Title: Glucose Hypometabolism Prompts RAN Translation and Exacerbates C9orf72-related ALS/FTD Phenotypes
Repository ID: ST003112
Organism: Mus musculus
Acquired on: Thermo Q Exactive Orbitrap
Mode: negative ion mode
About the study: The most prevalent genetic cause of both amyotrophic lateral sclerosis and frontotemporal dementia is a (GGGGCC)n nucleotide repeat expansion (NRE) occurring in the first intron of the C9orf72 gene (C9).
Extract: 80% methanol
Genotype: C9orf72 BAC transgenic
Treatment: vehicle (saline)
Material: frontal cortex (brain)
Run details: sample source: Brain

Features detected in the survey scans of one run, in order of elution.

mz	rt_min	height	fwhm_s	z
322.000	12.38	4.9e4	9	-
187.001	12.38	4.6e4	18	-
185.082	12.38	4.6e4	322	-
154.051	12.38	3.9e4	322	-
96.975	12.38	3.7e4	5	-
226.012	12.38	3.4e4	10	-
644.865	12.38	2.5e4	10	-
172.061	12.38	2.5e4	18	-
197.895	12.38	2.4e4	34	-
127.997	12.38	2.2e4	16	-
586.853	12.40	1.5e5	11	-
198.918	12.40	1.4e5	16	-
175.946	12.40	6.2e4	19	-
392.904	12.40	4.9e4	9	-
397.889	12.40	3.5e4	10	-
254.034	12.40	3.5e4	10	-
224.023	12.42	2.3e5	11	-
122.025	12.42	2.0e5	50	-
420.021	12.42	1.5e5	10	-
158.925	12.42	1.4e5	13	-
134.943	12.42	1.3e5	13	-
398.885	12.42	1.2e5	10	-
404.052	12.42	1.0e5	18	-
140.976	12.42	9.7e4	13	-
216.013	12.42	6.5e4	63	-
242.047	12.42	5.5e4	14	-
232.902	12.42	4.6e4	18	-
101.061	12.42	4.4e4	324	-
139.051	12.42	4.2e4	10	-
432.951	12.42	3.8e4	8	-
546.888	12.42	3.6e4	10	-
732.721	12.42	3.0e4	6	-
194.574	12.42	3.0e4	9	-
334.974	12.42	2.9e4	9	-
238.981	12.42	2.8e4	8	-
73.233	12.42	2.7e4	11	-
183.077	12.42	2.5e4	14	-
173.009	12.44	1.6e5	20	-
510.859	12.44	1.1e5	24	-
448.911	12.44	6.6e4	9	-
